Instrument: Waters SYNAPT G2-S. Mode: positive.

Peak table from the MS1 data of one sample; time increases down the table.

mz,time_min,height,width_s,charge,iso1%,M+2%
574.395,8.81,5.4e2,7,-,-,-
413.289,8.81,4.8e2,8,-,-,-
615.493,8.81,4.1e2,9,-,-,-
459.310,8.81,3.3e2,15,-,-,-
818.361,8.81,2.9e2,14,-,-,-
496.358,8.81,2.2e2,7,-,-,-
733.514,8.82,3.4e2,18,-,-,-
158.097,8.82,2.8e2,5,-,-,-
301.077,8.82,2.5e2,13,-,-,-
930.635,8.84,3.3e2,6,-,-,-
659.521,8.84,3.0e2,9,-,-,-
487.354,8.84,2.8e2,7,-,-,-
171.121,8.84,2.4e2,15,-,-,-
378.264,8.84,1.9e2,13,-,-,-
367.246,8.86,1.1e3,8,-,-,-
527.435,8.86,1.0e3,6,-,-,-
886.609,8.86,6.9e2,6,-,-,-
865.686,8.86,4.3e2,17,-,-,-
815.579,8.86,4.1e2,10,-,-,-
655.488,8.86,3.5e2,7,-,-,-
132.102,8.86,3.1e2,8,-,-,-
485.305,8.86,2.1e2,16,-,-,-
842.585,8.87,8.3e2,5,-,-,-
839.298,8.87,4.2e2,8,-,-,-
654.479,8.87,2.1e2,8,-,-,-
397.293,8.87,1.8e2,16,-,-,-
321.238,8.87,1.7e2,6,-,-,-
754.530,8.90,1.1e3,5,-,-,-
441.294,8.90,8.0e2,7,-,-,-
561.360,8.90,4.3e2,32,-,-,-
777.538,8.90,4.1e2,27,-,-,-
799.562,8.90,3.6e2,6,-,-,-
435.198,8.90,2.6e2,22,-,-,-
880.765,8.90,2.6e2,9,-,-,-
393.241,8.90,2.2e2,10,-,-,-
173.078,8.92,4.4e2,55,-,-,-
351.100,8.92,3.6e2,45,-,-,-
812.579,8.92,3.6e2,23,-,-,-
368.425,8.92,3.4e2,15,-,-,-
640.465,8.92,3.2e2,7,-,-,-
281.248,8.92,2.9e2,18,-,-,-
265.253,8.92,2.7e2,23,-,-,-
172.095,8.92,2.5e2,8,-,-,-
929.723,8.92,2.0e2,7,-,-,-
467.246,8.92,1.8e2,9,-,-,-
812.569,8.94,7.1e2,8,-,-,-
838.661,8.94,5.4e2,18,-,-,-
273.167,8.94,4.5e2,27,-,-,-
709.416,8.94,2.9e2,7,-,-,-
470.351,8.94,2.8e2,7,-,-,-
774.555,8.94,2.6e2,9,-,-,-
572.463,8.94,2.4e2,12,-,-,-
768.548,8.95,8.6e2,8,-,-,-
356.286,8.95,4.5e2,14,-,-,-
371.261,8.95,4.3e2,11,-,-,-
466.382,8.95,4.0e2,17,-,-,-
670.507,8.95,3.5e2,9,-,-,-
233.077,8.95,2.6e2,13,-,-,-
534.314,8.95,2.5e2,13,-,-,-
171.120,8.95,2.3e2,8,-,-,-
165.113,8.95,1.6e2,9,-,-,-
724.522,8.97,1.1e3,10,1,53,-
308.207,8.97,7.9e2,66,1,31,-
307.263,8.97,5.6e2,6,-,-,-
569.346,8.97,4.8e2,7,-,-,-
531.390,8.97,3.0e2,8,-,-,-
446.268,8.97,3.0e2,35,-,-,-
578.339,8.97,2.7e2,13,-,-,-
550.410,8.97,2.7e2,8,-,-,-
319.262,8.97,2.2e2,9,-,-,-
690.489,8.97,2.1e2,11,-,-,-
636.470,8.99,1.2e3,5,1,46,-
592.443,8.99,7.5e2,6,-,-,-
597.400,8.99,7.1e2,5,-,-,-
613.371,8.99,4.9e2,5,-,-,-
665.390,8.99,4.1e2,6,-,-,-
591.390,8.99,3.3e2,9,-,-,-
577.442,8.99,3.0e2,4,-,-,-
951.811,8.99,3.0e2,9,-,-,-
686.505,8.99,2.7e2,9,-,-,-
490.212,8.99,2.6e2,7,-,-,-
778.572,8.99,2.3e2,10,-,-,-
383.363,9.01,1.2e3,5,-,-,-
444.407,9.01,8.1e2,4,-,-,-
533.310,9.01,7.6e2,25,-,-,-
578.438,9.01,4.8e2,7,-,-,-
820.564,9.01,4.7e2,15,-,-,-
730.531,9.01,4.0e2,15,-,-,-
733.526,9.01,3.3e2,8,-,-,-
286.311,9.01,2.3e2,8,-,-,-
815.573,9.02,1.0e3,7,-,-,-
427.246,9.02,7.8e2,10,-,-,-
443.218,9.02,7.0e2,7,-,-,-
509.319,9.02,5.4e2,7,-,-,-
149.074,9.02,4.5e2,17,-,-,-
427.304,9.02,3.8e2,14,-,-,-
798.598,9.02,3.3e2,29,-,-,-
150.113,9.02,3.1e2,26,-,-,-
172.094,9.02,2.9e2,10,-,-,-
509.405,9.04,7.3e2,8,-,-,-
